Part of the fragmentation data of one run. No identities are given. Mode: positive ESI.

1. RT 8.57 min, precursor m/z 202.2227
- 100.104, 85
- 102.090, 23
- 133.948, 23
- 135.912, 7
- 142.164, 100
- 143.154, 38

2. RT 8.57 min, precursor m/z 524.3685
- 104.112, 25
- 106.063, 42
- 116.028, 7
- 124.997, 17
- 134.082, 6
- 264.101, 9
- 292.089, 8
- 346.000, 13
- 350.114, 54
- 351.178, 5
- 352.109, 6
- 389.139, 6
- 431.909, 7
- 445.386, 6
- 481.121, 5
- 506.351, 18
- 507.368, 5
- 524.371, 100

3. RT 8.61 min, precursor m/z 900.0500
- 110.071, 29
- 115.015, 28
- 126.996, 28
- 174.051, 31
- 294.133, 31
- 396.039, 28
- 397.043, 100
- 398.022, 36
- 414.046, 41
- 494.206, 28
- 555.061, 40
- 556.059, 30
- 557.042, 40
- 561.056, 30
- 602.270, 27
- 625.009, 28
- 718.992, 28
- 743.014, 53

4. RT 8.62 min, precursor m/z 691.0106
- 271.071, 22
- 302.001, 27
- 335.088, 31
- 336.088, 26
- 336.987, 29
- 346.011, 47
- 347.016, 47
- 368.018, 31
- 378.207, 30
- 397.984, 23
- 423.986, 29
- 484.412, 22
- 513.167, 30
- 595.256, 23
- 603.033, 73
- 604.036, 23
- 647.027, 100
- 648.024, 52

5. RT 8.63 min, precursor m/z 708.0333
- 99.097, 10
- 113.104, 15
- 230.034, 8
- 258.013, 8
- 302.031, 11
- 303.014, 8
- 345.998, 15
- 347.010, 8
- 356.929, 8
- 381.054, 9
- 399.419, 8
- 531.228, 8
- 603.022, 26
- 645.017, 30
- 647.020, 100
- 648.019, 36
- 691.016, 67
- 692.010, 30

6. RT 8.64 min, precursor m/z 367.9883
- 106.938, 13
- 109.090, 7
- 163.992, 12
- 264.990, 31
- 280.035, 15
- 280.123, 10
- 281.143, 12
- 281.903, 7
- 283.001, 12
- 289.075, 12
- 305.013, 9
- 306.191, 9
- 309.188, 10
- 324.000, 100
- 324.134, 9
- 324.402, 9
- 324.990, 14
- 352.029, 7

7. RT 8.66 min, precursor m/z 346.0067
- 97.075, 17
- 99.084, 10
- 101.960, 9
- 104.063, 6
- 111.090, 34
- 112.097, 100
- 113.094, 16
- 116.939, 5
- 129.988, 5
- 130.965, 7
- 131.968, 5
- 143.966, 6
- 148.970, 6
- 171.039, 5
- 258.034, 32
- 302.019, 90
- 303.021, 13
- 307.768, 5

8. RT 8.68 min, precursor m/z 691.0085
- 112.092, 24
- 139.074, 20
- 302.011, 20
- 323.993, 22
- 332.111, 19
- 346.014, 100
- 347.020, 31
- 367.976, 28
- 414.054, 21
- 455.115, 19
- 589.990, 24
- 603.031, 67
- 635.262, 20
- 645.035, 21
- 647.010, 37
- 648.034, 36
- 653.994, 22
- 655.242, 20

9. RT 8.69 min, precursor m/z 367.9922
- 98.088, 28
- 100.986, 31
- 105.073, 35
- 107.074, 24
- 109.096, 26
- 118.067, 30
- 223.020, 23
- 264.994, 100
- 280.017, 53
- 309.214, 22
- 311.218, 22
- 323.659, 14
- 324.006, 82
- 325.013, 22
- 334.229, 13
- 349.215, 14
- 351.234, 22
- 366.269, 20

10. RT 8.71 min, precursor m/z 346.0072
- 96.058, 6
- 97.072, 20
- 98.076, 10
- 99.077, 6
- 99.949, 5
- 106.043, 6
- 111.092, 15
- 112.100, 53
- 113.110, 6
- 115.971, 10
- 116.980, 6
- 127.971, 9
- 132.997, 5
- 258.049, 15
- 302.019, 100
- 303.019, 21
- 304.023, 6
- 346.012, 8

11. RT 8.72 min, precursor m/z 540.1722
- 106.062, 100
- 112.097, 13
- 114.031, 23
- 145.083, 10
- 264.090, 11
- 292.088, 14
- 333.092, 85
- 334.092, 21
- 335.094, 10
- 345.989, 13
- 365.110, 10
- 366.123, 17
- 376.087, 8
- 382.149, 59
- 383.145, 12
- 408.113, 25
- 464.164, 16
- 508.142, 16

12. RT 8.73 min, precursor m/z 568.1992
- 99.083, 18
- 100.070, 38
- 106.062, 100
- 107.081, 20
- 115.088, 16
- 132.065, 15
- 276.141, 34
- 278.027, 11
- 333.093, 30
- 338.036, 11
- 346.031, 13
- 382.147, 53
- 383.155, 15
- 389.964, 12
- 496.224, 21
- 505.017, 13
- 505.872, 11
- 555.234, 14

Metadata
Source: Homo sapiens
Acquired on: micrOTOF-Q II
Study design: Metabolomics and lipidomics of cells infected with SARS-CoV-2 to find biomarkers of the inflammatory condition.
Method: HPLC-MS, micrOTOF-Q II
Title: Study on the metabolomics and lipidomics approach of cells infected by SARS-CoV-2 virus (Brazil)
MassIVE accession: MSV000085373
